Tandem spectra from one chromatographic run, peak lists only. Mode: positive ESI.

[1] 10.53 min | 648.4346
data <- data.frame(moz = c(648.4338, 645.6712, 621.4088, 563.3745, 525.3397, 505.3255, 503.3199, 496.8239, 467.3011, 448.2861, 447.2873, 438.2810, 409.2614, 400.7540, 389.2432, 380.2332, 342.2207, 331.2088, 313.1905, 197.1174, 175.1320, 117.0873),
  h = c(100, 3, 2, 2, 3, 3, 1, 3, 3, 3, 4, 4, 2, 2, 3, 3, 2, 3, 2, 2, 3, 2))

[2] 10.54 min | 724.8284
data <- data.frame(moz = c(721.8072, 721.4703, 679.4583, 584.8733, 555.3467, 526.3297, 505.3255, 497.3139, 467.2962, 447.2902, 446.2809, 439.7761, 439.2776, 438.2841, 410.2544, 402.2660, 389.2479, 380.2438, 352.2144, 333.1821, 177.1145, 117.0921),
  h = c(83, 57, 51, 68, 81, 50, 57, 68, 83, 50, 54, 72, 75, 86, 72, 52, 100, 73, 92, 73, 50, 83))

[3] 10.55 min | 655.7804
data <- data.frame(moz = c(563.3670, 549.3589, 546.8510, 524.8436, 505.3302, 504.8308, 496.3183, 489.3110, 467.8017, 460.2974, 447.2963, 438.2774, 433.2716, 431.2757, 402.2512, 389.2458, 380.2497, 375.2274, 367.2104, 331.1985, 317.1896, 313.1910),
  h = c(60, 57, 58, 56, 74, 57, 56, 100, 58, 81, 58, 80, 84, 93, 98, 60, 66, 66, 56, 67, 79, 63))

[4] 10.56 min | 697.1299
data <- data.frame(moz = c(697.1329, 656.6741, 651.4240, 649.1085, 648.7725, 648.4258, 535.3393, 511.3210, 496.3219, 489.3183, 467.3076, 453.2814, 439.3066, 424.2566, 389.2437, 342.2180, 335.7116, 273.1820, 255.0489, 190.9002, 158.9646, 87.0433),
  h = c(100, 6, 3, 6, 3, 4, 3, 3, 3, 3, 3, 6, 3, 4, 3, 4, 4, 4, 3, 7, 7, 4))

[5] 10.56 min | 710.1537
data <- data.frame(moz = c(695.4492, 679.4536, 663.1101, 662.7734, 637.4017, 621.4064, 505.3288, 503.3087, 496.3289, 482.3103, 475.3014, 467.2959, 453.2835, 447.2882, 446.2824, 445.2761, 438.2873, 417.2638, 409.2615, 389.2454, 117.0889, 99.0799),
  h = c(49, 44, 100, 92, 51, 65, 50, 43, 48, 48, 78, 56, 41, 42, 48, 46, 50, 43, 100, 52, 44, 59))

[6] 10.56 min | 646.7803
data <- data.frame(moz = c(643.7850, 622.4247, 621.4202, 563.3691, 525.3481, 505.3286, 467.3038, 466.2908, 447.2872, 438.2829, 409.7621, 409.2613, 389.2469, 380.7489, 380.2423, 371.2350, 342.2143, 331.2077, 186.1240, 175.1297, 157.1209, 117.0925),
  h = c(46, 53, 77, 99, 43, 61, 90, 45, 70, 48, 100, 75, 59, 46, 56, 49, 56, 43, 47, 51, 45, 44))

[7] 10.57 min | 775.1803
data <- data.frame(moz = c(775.1812, 771.8550, 767.5179, 727.4837, 727.1456, 726.8153, 726.4891, 726.1476, 721.4684, 720.8193, 711.4590, 709.4601, 628.8992, 526.8401, 496.3316, 473.1589, 419.2483, 381.2318, 333.1873, 255.0576, 133.0903, 101.0941),
  h = c(100, 6, 6, 7, 8, 16, 17, 15, 5, 5, 10, 6, 7, 5, 5, 6, 5, 6, 6, 9, 5, 6))

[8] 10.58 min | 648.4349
data <- data.frame(moz = c(648.4350, 646.1680, 645.9200, 645.6686, 645.4185, 621.4141, 563.3737, 524.3365, 505.3320, 467.3056, 448.2918, 447.2911, 438.7909, 438.2802, 429.2784, 409.2638, 389.2503, 380.2405, 351.2236, 331.2087, 186.1231, 117.0909),
  h = c(100, 2, 4, 4, 2, 2, 1, 2, 3, 2, 1, 2, 2, 2, 2, 2, 3, 1, 2, 2, 2, 2))

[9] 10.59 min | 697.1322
data <- data.frame(moz = c(697.1319, 679.4671, 648.7689, 648.4343, 648.0874, 569.8625, 563.3634, 540.3434, 505.3359, 453.3015, 448.2905, 447.2886, 424.7652, 409.2652, 390.2585, 366.7280, 361.2171, 337.2046, 313.1994, 191.9062, 186.1193, 99.0846),
  h = c(100, 2, 3, 2, 2, 2, 2, 2, 2, 2, 2, 3, 2, 2, 2, 2, 2, 2, 2, 2, 2, 2))

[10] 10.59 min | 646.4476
data <- data.frame(moz = c(622.4203, 621.4166, 563.3721, 505.3285, 496.3263, 487.3230, 467.3065, 447.2896, 438.7815, 438.2846, 409.2588, 400.2563, 389.2479, 380.7415, 380.2431, 371.2369, 322.2006, 313.1947, 233.1727, 186.1205, 175.1304, 117.0900),
  h = c(39, 57, 100, 51, 72, 47, 56, 77, 36, 84, 51, 37, 78, 38, 69, 38, 37, 41, 43, 59, 39, 57))

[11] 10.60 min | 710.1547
data <- data.frame(moz = c(707.1279, 706.1319, 679.4478, 663.4536, 662.7767, 622.4223, 621.4071, 612.4005, 533.3436, 521.3223, 505.3271, 496.3287, 453.7868, 447.2877, 424.2746, 417.2596, 389.2461, 359.7209, 359.2196, 233.1718, 175.1313, 117.0889),
  h = c(42, 43, 81, 41, 46, 43, 75, 59, 63, 41, 100, 58, 39, 84, 41, 54, 56, 41, 58, 54, 39, 70))

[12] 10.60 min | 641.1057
data <- data.frame(moz = c(621.4177, 612.9053, 563.3688, 525.3417, 505.3298, 496.8450, 496.3257, 468.2864, 467.8080, 467.3041, 447.2852, 438.7823, 438.2856, 409.7673, 409.2628, 389.2443, 380.2425, 371.2383, 351.2232, 175.1303, 117.0905, 115.0758),
  h = c(23, 27, 33, 62, 57, 23, 28, 23, 26, 100, 44, 35, 47, 32, 71, 25, 44, 37, 30, 27, 38, 24))

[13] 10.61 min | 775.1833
data <- data.frame(moz = c(775.1796, 773.0062, 770.1788, 752.7675, 726.4938, 726.1586, 723.4771, 711.7990, 697.1216, 662.7621, 627.7402, 570.8605, 549.3528, 540.8761, 505.3340, 494.2996, 482.3466, 471.3120, 447.2814, 403.7695, 202.1187, 144.0735),
  h = c(100, 3, 3, 3, 3, 6, 3, 5, 4, 3, 3, 3, 3, 3, 3, 3, 3, 3, 3, 3, 3, 2))

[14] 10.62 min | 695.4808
data <- data.frame(moz = c(679.4562, 648.7625, 648.4297, 648.0968, 621.4138, 554.8668, 535.3359, 506.3402, 505.3324, 496.3284, 453.2876, 447.2902, 424.2722, 409.7704, 409.2627, 380.2458, 351.2233, 322.1994, 190.9012, 157.1228, 117.0934, 115.0769),
  h = c(43, 28, 100, 65, 29, 28, 31, 25, 44, 38, 45, 29, 40, 30, 33, 45, 25, 24, 34, 30, 32, 29))

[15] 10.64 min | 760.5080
data <- data.frame(moz = c(760.5080, 735.1573, 723.4713, 712.4887, 712.1437, 711.8112, 711.4793, 706.8145, 697.4531, 696.8153, 642.5808, 489.3230, 467.3032, 461.2792, 439.2849, 374.2364, 323.1927, 316.6821, 224.1513, 133.0908, 108.0811, 99.0798),
  h = c(100, 3, 5, 5, 5, 5, 3, 4, 3, 3, 3, 3, 4, 3, 3, 3, 3, 4, 3, 3, 3, 3))

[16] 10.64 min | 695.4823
data <- data.frame(moz = c(693.7026, 693.4508, 693.1996, 652.9732, 649.1018, 648.7673, 648.4335, 593.3836, 563.3663, 505.3313, 482.3135, 453.7943, 453.2845, 438.2804, 424.7691, 419.2576, 389.2489, 361.2129, 313.1935, 190.9032, 175.1311, 157.1043),
  h = c(63, 54, 53, 41, 45, 60, 100, 38, 44, 50, 51, 45, 59, 39, 58, 51, 50, 70, 38, 45, 58, 51))

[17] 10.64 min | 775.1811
data <- data.frame(moz = c(775.1824, 760.5116, 744.5035, 737.5013, 730.5023, 726.4728, 711.8018, 697.7955, 697.2124, 671.4352, 628.4091, 612.6466, 554.3698, 467.3064, 454.2803, 438.2901, 421.2343, 402.2629, 373.2297, 279.0197, 191.1233, 90.9753),
  h = c(100, 4, 4, 4, 3, 4, 5, 4, 3, 3, 6, 3, 4, 7, 5, 3, 4, 4, 4, 3, 4, 3))

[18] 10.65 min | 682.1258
data <- data.frame(moz = c(682.1246, 678.4355, 665.4389, 662.7798, 661.4647, 607.4001, 583.8840, 547.3629, 505.3219, 496.3345, 491.3163, 489.3075, 467.3004, 461.2934, 438.2844, 431.2669, 429.2843, 409.2622, 375.2338, 343.2172, 117.1098, 117.0912),
  h = c(100, 4, 5, 3, 5, 3, 3, 4, 3, 4, 3, 3, 6, 4, 3, 3, 3, 4, 4, 3, 3, 2))

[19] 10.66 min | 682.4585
data <- data.frame(moz = c(682.4584, 665.4453, 621.4087, 563.3709, 561.3534, 509.3344, 505.3273, 489.8137, 460.3050, 458.2970, 438.7847, 438.2851, 433.2772, 431.2755, 429.2789, 409.2635, 375.2273, 331.2033, 322.1930, 233.1711, 221.0017, 117.0907),
  h = c(100, 3, 3, 2, 2, 2, 3, 3, 3, 3, 3, 4, 4, 3, 2, 2, 3, 2, 3, 2, 2, 2))

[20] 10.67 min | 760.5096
data <- data.frame(moz = c(760.5073, 714.9562, 712.1491, 667.4068, 606.4061, 563.3663, 533.3353, 505.3353, 447.2900, 439.2803, 432.2619, 419.2613, 409.2614, 389.2440, 377.2210, 375.2864, 373.7437, 316.1801, 233.1766, 133.0932, 117.0913, 99.0798),
  h = c(100, 3, 6, 3, 3, 4, 5, 4, 4, 4, 3, 3, 3, 3, 4, 3, 3, 3, 3, 3, 4, 4))

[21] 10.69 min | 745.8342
data <- data.frame(moz = c(745.8318, 741.8031, 737.5052, 722.7011, 721.8089, 697.4642, 697.1328, 696.8081, 641.9218, 625.4181, 547.3883, 511.3224, 489.8198, 489.3274, 453.7853, 439.2672, 431.2768, 359.2183, 299.1827, 237.1627, 191.1299, 99.0812),
  h = c(100, 2, 2, 3, 2, 3, 4, 4, 2, 2, 3, 3, 2, 2, 3, 2, 2, 3, 3, 2, 2, 2))

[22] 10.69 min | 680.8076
data <- data.frame(moz = c(678.4230, 665.4479, 607.3964, 539.3484, 525.3452, 506.3241, 492.3107, 489.3175, 433.2782, 431.2789, 409.7686, 402.7614, 402.2528, 389.2456, 344.2117, 317.1946, 313.1949, 237.1646, 215.1403, 157.1003, 117.0912, 115.0745),
  h = c(49, 60, 66, 48, 95, 58, 55, 100, 47, 68, 45, 51, 54, 60, 44, 51, 44, 47, 47, 48, 60, 71))

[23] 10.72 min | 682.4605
data <- data.frame(moz = c(682.4607, 680.4589, 621.4161, 611.4058, 607.3889, 563.3726, 554.8642, 497.3250, 491.3168, 467.3040, 460.2969, 447.2918, 438.2836, 431.2748, 409.2662, 402.7484, 402.2560, 389.2427, 380.7538, 380.2377, 373.2370, 313.1934),
  h = c(100, 2, 2, 2, 1, 2, 2, 1, 2, 2, 2, 2, 2, 2, 2, 2, 2, 2, 1, 2, 1, 2))

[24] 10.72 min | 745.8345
data <- data.frame(moz = c(745.8342, 739.4794, 704.2184, 703.9652, 697.4741, 623.3988, 620.3919, 583.3751, 565.3721, 555.8552, 526.8442, 526.3367, 525.8428, 504.3231, 489.3156, 467.8186, 446.2822, 439.2732, 438.2829, 419.2582, 417.7636, 381.2492),
  h = c(100, 2, 3, 2, 3, 2, 2, 2, 2, 2, 2, 2, 2, 2, 2, 2, 2, 3, 2, 2, 2, 2))

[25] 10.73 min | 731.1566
data <- data.frame(moz = c(731.1580, 683.1318, 682.7932, 682.4532, 682.1304, 608.3994, 576.3701, 563.3862, 505.3214, 504.3225, 495.3099, 475.2978, 453.7810, 447.2903, 446.2893, 437.2785, 433.2747, 417.7733, 417.2642, 402.7704, 233.1727, 158.9626),
  h = c(100, 3, 10, 7, 5, 3, 3, 3, 4, 4, 3, 3, 3, 2, 2, 3, 2, 2, 3, 2, 3, 2))

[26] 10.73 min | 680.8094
data <- data.frame(moz = c(678.1298, 622.4244, 621.4163, 607.4040, 525.3519, 505.3336, 491.3228, 489.3182, 467.8099, 467.3065, 460.3001, 438.2820, 433.2759, 431.2769, 429.2800, 409.2607, 402.2630, 380.2516, 375.2315, 364.2350, 197.1107, 157.0998),
  h = c(44, 45, 77, 56, 44, 45, 44, 64, 64, 54, 74, 100, 58, 75, 46, 58, 56, 47, 66, 53, 45, 47))

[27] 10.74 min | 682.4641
data <- data.frame(moz = c(682.4650, 665.4399, 621.4224, 608.4053, 607.4054, 564.3959, 563.3771, 525.3526, 505.3311, 489.3234, 467.3099, 447.2962, 438.7877, 438.2870, 433.2779, 431.2827, 409.2644, 402.2608, 380.2454, 351.2232, 266.1769, 233.1754),
  h = c(100, 1, 1, 1, 1, 1, 2, 2, 2, 2, 2, 1, 2, 1, 1, 1, 1, 1, 2, 1, 1, 1))

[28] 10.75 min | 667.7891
data <- data.frame(moz = c(667.7881, 621.4197, 563.3791, 554.8939, 533.3437, 525.3458, 506.3357, 505.3369, 496.3259, 467.3058, 447.2905, 438.2849, 409.7693, 409.2642, 389.2478, 380.7369, 380.2443, 331.2051, 186.1262, 175.1352, 158.9647, 115.0744),
  h = c(100, 3, 2, 2, 2, 2, 2, 3, 3, 2, 4, 2, 2, 2, 3, 2, 3, 2, 2, 2, 3, 2))

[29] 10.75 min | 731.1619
data <- data.frame(moz = c(731.1613, 729.0257, 728.4958, 683.1367, 682.8032, 682.4594, 667.4661, 621.4258, 562.8778, 533.3397, 482.3139, 475.8038, 475.3150, 467.3043, 438.2908, 417.7572, 409.2660, 405.2556, 389.2472, 233.1751, 175.1332, 157.1194),
  h = c(100, 2, 3, 3, 3, 3, 2, 2, 2, 3, 2, 3, 3, 2, 3, 2, 3, 2, 3, 2, 3, 2))

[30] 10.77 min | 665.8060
data <- data.frame(moz = c(662.7795, 661.4374, 622.4272, 621.4161, 563.3773, 554.3673, 525.8488, 525.3483, 505.3340, 467.8084, 448.3032, 447.2959, 438.7928, 438.2885, 437.2852, 409.2664, 389.2549, 380.7510, 351.2274, 342.2260, 313.1990, 117.0922),
  h = c(40, 48, 70, 67, 100, 51, 72, 61, 56, 47, 47, 96, 42, 85, 47, 92, 95, 53, 46, 47, 53, 75))

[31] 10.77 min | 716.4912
data <- data.frame(moz = c(716.4924, 709.4853, 679.4661, 668.4617, 668.1234, 667.8049, 667.4556, 633.8853, 593.3856, 540.8589, 511.8743, 496.3341, 482.3197, 477.3068, 424.2787, 409.7651, 401.2544, 395.7438, 357.2208, 246.9792, 179.1152, 175.1323),
  h = c(100, 3, 4, 5, 4, 7, 8, 3, 3, 3, 3, 4, 6, 4, 3, 3, 3, 4, 4, 3, 3, 3))

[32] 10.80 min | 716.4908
data <- data.frame(moz = c(716.4922, 709.4775, 679.4559, 671.1877, 668.4681, 668.1220, 667.7864, 667.4531, 593.3898, 511.3373, 482.3199, 467.3122, 447.2956, 424.2754, 419.2628, 408.7567, 395.2579, 371.2337, 361.2246, 331.2092, 157.1007, 115.0735),
  h = c(100, 2, 2, 3, 2, 6, 9, 5, 2, 2, 6, 2, 3, 2, 4, 2, 3, 2, 2, 3, 2, 2))

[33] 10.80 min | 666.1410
data <- data.frame(moz = c(621.4235, 583.3928, 564.3804, 563.3743, 554.3741, 506.3383, 505.3369, 496.3316, 467.8176, 467.3105, 447.2940, 438.2903, 409.2712, 389.2536, 380.7479, 380.2479, 371.2415, 351.2274, 332.2132, 331.2119, 313.2080, 233.1747),
  h = c(65, 36, 41, 81, 45, 35, 55, 78, 34, 100, 82, 84, 72, 89, 46, 44, 42, 55, 40, 52, 35, 41))

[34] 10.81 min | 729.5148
data <- data.frame(moz = c(726.1585, 682.4629, 682.1368, 637.4221, 505.3388, 504.8266, 504.3271, 496.3358, 482.3201, 475.3185, 463.2916, 448.3064, 447.2960, 446.2858, 419.2642, 417.2678, 409.2702, 388.7436, 359.7220, 347.2052, 175.1350, 157.1216),
  h = c(52, 66, 100, 38, 80, 39, 40, 53, 38, 47, 56, 40, 60, 43, 40, 49, 41, 41, 37, 43, 41, 48))

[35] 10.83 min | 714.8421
data <- data.frame(moz = c(709.4788, 668.4643, 667.7883, 667.4615, 627.4108, 622.4249, 563.3796, 511.3403, 482.8259, 460.3041, 453.7990, 447.2971, 438.2894, 433.2836, 424.2861, 419.2594, 403.2587, 389.2596, 380.2420, 361.2248, 313.2029, 157.1236),
  h = c(36, 42, 100, 70, 37, 37, 52, 41, 34, 41, 39, 60, 49, 47, 60, 67, 38, 45, 43, 38, 37, 44))

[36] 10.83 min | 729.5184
data <- data.frame(moz = c(726.4966, 682.7924, 682.1324, 679.4700, 621.4258, 562.3772, 561.3851, 475.3146, 467.3196, 463.2919, 447.2967, 446.2888, 438.8000, 409.2751, 408.2689, 389.2513, 388.2511, 371.2428, 330.7056, 186.1313, 157.1141, 117.0946),
  h = c(70, 67, 55, 70, 53, 51, 51, 85, 67, 49, 64, 100, 64, 74, 49, 100, 51, 53, 54, 61, 58, 48))

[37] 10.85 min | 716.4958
data <- data.frame(moz = c(716.4960, 713.4779, 709.4745, 679.4660, 668.4720, 668.1245, 667.7901, 656.4563, 621.4333, 570.3848, 511.3461, 496.3344, 467.3151, 453.2976, 424.7753, 424.2744, 395.2539, 361.2263, 313.2012, 255.1629, 233.1748, 117.0941),
  h = c(100, 2, 2, 2, 2, 4, 4, 2, 2, 1, 4, 2, 2, 2, 2, 2, 2, 2, 2, 2, 1, 1))

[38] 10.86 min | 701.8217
data <- data.frame(moz = c(701.8202, 682.1437, 667.7978, 665.4595, 564.3914, 563.3762, 460.3065, 432.2907, 431.2854, 409.7598, 409.2812, 396.7144, 393.2534, 389.2574, 373.2406, 331.2165, 273.1914, 267.0425, 255.1614, 226.9577, 158.9665, 90.9774),
  h = c(100, 6, 5, 4, 4, 4, 5, 4, 8, 4, 7, 4, 4, 10, 5, 5, 4, 4, 6, 5, 4, 4))

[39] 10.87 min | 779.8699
data <- data.frame(moz = c(779.8657, 739.5260, 731.1772, 730.8278, 716.1446, 680.1870, 667.4746, 635.4219, 591.1312, 575.4078, 548.3518, 540.8640, 533.8364, 526.8594, 519.3367, 504.8448, 491.3146, 410.2589, 409.2569, 215.1521, 209.1325, 99.0817),
  h = c(100, 4, 5, 7, 9, 4, 5, 5, 4, 4, 4, 5, 4, 4, 4, 4, 4, 4, 4, 4, 4, 4))

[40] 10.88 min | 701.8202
data <- data.frame(moz = c(701.8159, 682.7960, 682.7232, 682.1477, 679.4625, 612.9128, 583.8898, 576.3732, 563.3846, 547.3670, 518.8352, 496.3306, 467.3125, 433.2859, 409.2757, 380.2560, 351.2328, 233.1738, 215.1499, 162.9993, 158.9670, 108.0836),
  h = c(100, 3, 3, 3, 3, 3, 3, 3, 3, 3, 3, 4, 3, 3, 3, 3, 3, 3, 4, 3, 5, 6))

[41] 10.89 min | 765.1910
data <- data.frame(moz = c(765.1907, 740.5102, 717.4874, 717.2341, 716.8377, 716.4880, 716.1553, 707.4713, 692.9944, 526.3555, 518.3442, 504.8347, 489.3296, 467.8253, 389.2473, 383.8947, 381.2351, 366.2360, 161.1526, 158.9689, 90.9776, 87.0422),
  h = c(100, 5, 7, 8, 11, 16, 7, 5, 6, 5, 6, 7, 6, 7, 7, 6, 7, 7, 6, 6, 5, 6))

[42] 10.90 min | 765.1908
data <- data.frame(moz = c(765.1928, 717.5020, 717.1694, 716.8884, 716.8301, 716.4934, 716.1652, 701.4652, 688.1259, 637.4018, 521.3198, 511.3397, 506.3410, 497.3130, 476.9091, 463.2984, 431.7854, 430.2835, 375.2374, 233.1761, 226.9676, 187.1160),
  h = c(100, 7, 8, 7, 16, 8, 6, 7, 4, 5, 5, 4, 5, 6, 4, 5, 4, 6, 4, 5, 4, 4))

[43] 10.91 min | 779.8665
data <- data.frame(moz = c(779.8686, 762.2197, 731.4991, 731.1974, 725.8049, 718.5714, 716.1614, 708.8047, 621.4211, 613.4017, 556.7200, 548.3586, 527.6893, 519.3408, 447.2996, 438.2998, 432.7902, 431.7776, 409.2643, 273.1909, 151.0891, 97.0675),
  h = c(100, 6, 8, 5, 5, 4, 5, 5, 6, 6, 5, 6, 5, 5, 5, 6, 5, 8, 7, 5, 5, 5))

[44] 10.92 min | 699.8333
data <- data.frame(moz = c(697.4717, 696.9647, 696.7087, 679.4679, 665.4474, 621.4444, 554.3783, 518.8349, 517.8352, 505.3376, 489.3265, 467.3207, 460.3100, 447.2990, 438.8077, 433.2828, 402.2633, 389.2475, 380.2530, 317.1972, 162.9977, 115.0791),
  h = c(49, 100, 58, 30, 31, 26, 33, 25, 28, 37, 32, 28, 25, 27, 29, 43, 50, 35, 29, 37, 37, 27))

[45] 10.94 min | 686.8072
data <- data.frame(moz = c(686.8073, 679.4725, 661.4561, 563.3865, 554.3690, 525.3486, 496.3307, 467.8134, 467.3060, 461.2839, 447.2923, 438.7928, 438.2933, 351.2274, 339.8764, 331.2087, 228.8161, 186.1273, 158.9720, 157.1226, 117.0938, 108.0994),
  h = c(100, 5, 3, 3, 4, 4, 3, 4, 5, 3, 6, 5, 4, 3, 3, 3, 3, 3, 3, 4, 4, 3))

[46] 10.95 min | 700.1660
data <- data.frame(moz = c(697.4669, 696.9606, 696.7905, 696.7189, 665.4504, 621.4278, 563.3815, 549.3608, 438.2892, 433.2777, 431.7884, 431.2835, 409.2674, 402.7639, 402.2600, 389.2532, 375.2372, 344.7202, 197.1173, 186.1260, 175.1341, 158.9677),
  h = c(42, 71, 42, 44, 59, 59, 50, 52, 51, 54, 50, 100, 44, 48, 74, 41, 59, 41, 47, 46, 62, 49))

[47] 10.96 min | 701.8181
data <- data.frame(moz = c(701.8174, 621.4163, 525.8572, 505.3401, 489.8221, 489.3199, 467.3142, 460.3058, 447.2929, 438.8155, 438.2872, 433.2753, 409.2696, 408.7642, 402.2628, 393.2456, 389.2560, 380.2514, 375.2386, 373.2360, 351.2303, 331.2127),
  h = c(100, 2, 2, 2, 2, 3, 1, 2, 2, 1, 2, 2, 2, 1, 2, 1, 2, 2, 2, 1, 1, 2))

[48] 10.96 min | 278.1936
data <- data.frame(moz = c(278.1939, 234.1387, 233.1347, 218.1110, 216.0949, 205.1035, 204.0965, 203.0891, 193.1030, 192.0924, 191.0880, 190.0841, 179.0855, 178.0807, 155.0884, 141.0733, 129.0716, 117.0711, 115.0560, 106.0751, 105.0715, 91.0561),
  h = c(29, 17, 89, 69, 14, 54, 16, 23, 20, 34, 100, 18, 28, 56, 73, 13, 18, 83, 22, 13, 53, 50))

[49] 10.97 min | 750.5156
data <- data.frame(moz = c(750.5159, 747.8873, 707.7322, 707.4971, 702.8129, 702.4745, 702.1573, 701.8111, 701.4833, 575.7685, 448.3027, 447.2950, 409.2798, 405.2447, 380.2462, 322.2051, 255.1539, 223.1411, 191.1313, 147.1104, 133.0919, 117.0917),
  h = c(100, 4, 4, 4, 4, 5, 5, 16, 7, 4, 4, 5, 5, 4, 6, 5, 3, 4, 5, 5, 3, 6))

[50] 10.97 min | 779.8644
data <- data.frame(moz = c(779.8688, 774.7726, 736.5657, 735.8214, 735.1797, 654.7933, 635.4247, 606.3937, 576.3792, 545.4584, 539.3562, 519.3602, 467.3064, 439.4904, 420.9893, 345.2112, 344.7238, 313.1910, 208.1354, 151.0913, 144.0784, 89.0662),
  h = c(100, 11, 11, 16, 13, 10, 17, 11, 12, 11, 10, 10, 11, 10, 10, 10, 10, 11, 11, 10, 11, 13))

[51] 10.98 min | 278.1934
data <- data.frame(moz = c(278.1940, 233.1332, 218.1104, 217.1033, 216.0932, 206.1061, 205.1031, 204.0960, 203.0864, 193.1020, 192.0942, 191.0878, 179.0875, 178.0805, 155.0882, 142.0786, 129.0717, 118.0732, 117.0727, 115.0570, 105.0712, 91.0567),
  h = c(30, 66, 73, 17, 16, 21, 100, 40, 67, 33, 28, 90, 62, 35, 36, 16, 34, 18, 52, 39, 66, 73))

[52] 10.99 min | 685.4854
data <- data.frame(moz = c(683.4551, 682.7974, 679.4644, 622.4166, 621.4196, 583.3950, 563.3882, 525.3535, 505.3368, 496.8354, 496.3342, 468.3089, 467.3133, 448.3048, 447.2979, 438.7970, 438.2900, 409.7703, 409.2698, 389.2524, 380.2451, 175.1382),
  h = c(26, 27, 36, 25, 51, 25, 29, 34, 36, 27, 58, 25, 43, 27, 42, 37, 65, 29, 100, 36, 36, 32))

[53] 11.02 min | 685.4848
data <- data.frame(moz = c(680.4716, 679.4655, 622.4282, 621.4231, 555.3787, 525.3534, 516.8464, 505.3426, 496.3358, 467.8157, 467.3131, 448.2991, 438.2925, 409.7741, 409.2701, 389.2548, 331.2084, 233.1747, 175.1324, 157.1081, 117.0947, 97.0654),
  h = c(35, 71, 38, 73, 36, 56, 35, 54, 43, 44, 89, 39, 100, 42, 62, 64, 40, 34, 47, 46, 55, 36))

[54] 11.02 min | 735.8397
data <- data.frame(moz = c(735.8383, 733.4887, 688.1470, 687.8066, 687.4722, 687.1458, 686.8163, 683.7049, 679.4645, 540.8486, 511.3334, 467.3206, 466.3229, 447.2990, 424.2667, 419.2669, 409.2759, 389.2566, 342.2210, 313.2043, 233.1820, 162.9983),
  h = c(100, 5, 6, 6, 12, 13, 9, 5, 5, 5, 6, 5, 4, 5, 5, 6, 5, 5, 5, 6, 5, 6))

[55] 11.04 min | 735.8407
data <- data.frame(moz = c(735.8409, 733.7419, 712.8010, 687.8050, 687.4819, 687.1417, 686.8125, 597.8994, 575.3859, 569.3804, 535.3583, 496.3329, 482.3257, 453.8003, 447.2954, 438.7952, 438.2777, 419.2744, 409.2723, 395.2633, 329.2479, 313.1996),
  h = c(100, 5, 4, 5, 14, 7, 7, 4, 4, 5, 4, 6, 6, 5, 5, 5, 4, 4, 6, 4, 4, 5))

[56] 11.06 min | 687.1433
data <- data.frame(moz = c(687.1445, 685.4584, 679.4670, 621.4287, 563.3835, 554.3729, 525.3575, 505.3394, 496.3329, 467.8159, 467.3106, 447.2980, 438.2945, 409.2725, 389.2568, 380.2482, 371.2388, 351.2284, 331.2147, 313.2009, 215.1496, 117.0907),
  h = c(100, 2, 3, 2, 3, 2, 2, 3, 2, 3, 2, 4, 3, 4, 2, 2, 2, 2, 1, 2, 1, 2))

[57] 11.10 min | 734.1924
data <- data.frame(moz = c(723.4811, 709.4957, 687.8131, 687.4760, 687.1387, 686.8105, 685.4666, 540.3651, 535.3553, 496.8357, 475.2834, 453.2990, 438.7957, 438.2903, 424.2805, 409.7760, 409.2683, 373.2410, 361.2196, 255.1587, 186.1284, 99.0809),
  h = c(33, 26, 26, 65, 60, 100, 30, 32, 33, 26, 30, 59, 26, 43, 31, 40, 30, 28, 26, 42, 37, 28))

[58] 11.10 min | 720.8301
data <- data.frame(moz = c(720.8326, 719.3030, 715.8245, 701.4843, 685.7067, 674.4496, 584.3918, 583.3990, 549.3751, 483.3151, 460.7977, 460.3123, 453.2932, 431.8073, 431.2834, 415.1174, 408.2683, 381.2555, 380.2535, 373.2388, 371.2419, 317.2120),
  h = c(100, 4, 4, 5, 4, 4, 6, 5, 6, 5, 7, 10, 4, 5, 8, 4, 4, 5, 6, 5, 4, 4))

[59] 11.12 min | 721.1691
data <- data.frame(moz = c(721.1666, 712.4788, 702.5083, 682.4673, 679.4668, 663.4485, 641.9503, 548.3630, 518.3790, 487.3383, 469.3142, 467.8238, 446.3084, 438.7998, 433.2783, 431.7840, 431.2886, 402.2603, 402.1470, 389.2545, 247.0285, 158.9729),
  h = c(100, 3, 3, 3, 5, 3, 3, 3, 4, 4, 3, 6, 3, 5, 6, 3, 4, 3, 3, 4, 3, 3))

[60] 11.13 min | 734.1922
data <- data.frame(moz = c(709.4788, 687.8016, 687.4849, 686.8104, 621.9411, 621.4225, 607.4138, 594.3939, 540.8621, 540.3668, 519.3544, 511.3279, 489.3219, 467.8200, 453.8151, 438.2932, 389.2527, 322.2072, 301.2040, 179.1223, 117.0944, 97.0680),
  h = c(30, 36, 60, 100, 31, 48, 30, 41, 32, 38, 32, 37, 36, 50, 32, 36, 37, 54, 36, 41, 30, 32))

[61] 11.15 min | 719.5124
data <- data.frame(moz = c(719.5073, 716.8426, 716.8101, 716.1735, 679.4680, 607.4104, 576.9072, 549.3648, 518.3520, 505.3491, 489.8362, 460.8246, 460.3169, 438.2986, 433.2851, 409.2694, 408.2677, 389.2574, 375.2358, 373.7583, 322.2021, 175.1392),
  h = c(57, 67, 70, 63, 85, 61, 67, 52, 80, 59, 100, 58, 58, 62, 84, 82, 58, 65, 54, 66, 64, 54))

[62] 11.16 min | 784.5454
data <- data.frame(moz = c(784.5439, 753.3155, 739.5002, 737.5281, 736.8516, 736.5124, 736.1870, 735.8454, 735.6976, 725.1348, 720.9920, 664.1920, 618.4417, 526.3691, 497.8365, 475.3245, 446.2628, 437.7908, 193.0123, 186.1341, 163.0063, 117.0914),
  h = c(100, 8, 9, 10, 9, 11, 12, 22, 8, 8, 9, 8, 11, 8, 10, 9, 10, 8, 9, 10, 9, 8))

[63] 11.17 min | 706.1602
data <- data.frame(moz = c(706.1605, 687.1329, 686.8162, 680.4705, 622.4456, 621.4167, 583.8962, 501.7117, 496.3405, 493.3134, 487.8315, 480.8141, 476.3217, 467.3182, 429.2887, 380.7490, 380.2513, 373.2481, 313.2018, 301.2112, 100.0879, 90.9817),
  h = c(100, 9, 6, 7, 6, 6, 5, 5, 6, 5, 5, 6, 6, 5, 5, 8, 9, 6, 6, 8, 6, 6))

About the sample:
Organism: Mus musculus
Mass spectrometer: maXis
Study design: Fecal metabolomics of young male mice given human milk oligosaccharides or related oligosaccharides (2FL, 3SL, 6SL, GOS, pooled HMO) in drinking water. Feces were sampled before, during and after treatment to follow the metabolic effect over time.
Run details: material: feces; method: C18 reverse phase, positive ESI LC-MS/MS; treatment stage: Treatment; treatment: 2FL in drinking water; time: day of treatment: d3
Repository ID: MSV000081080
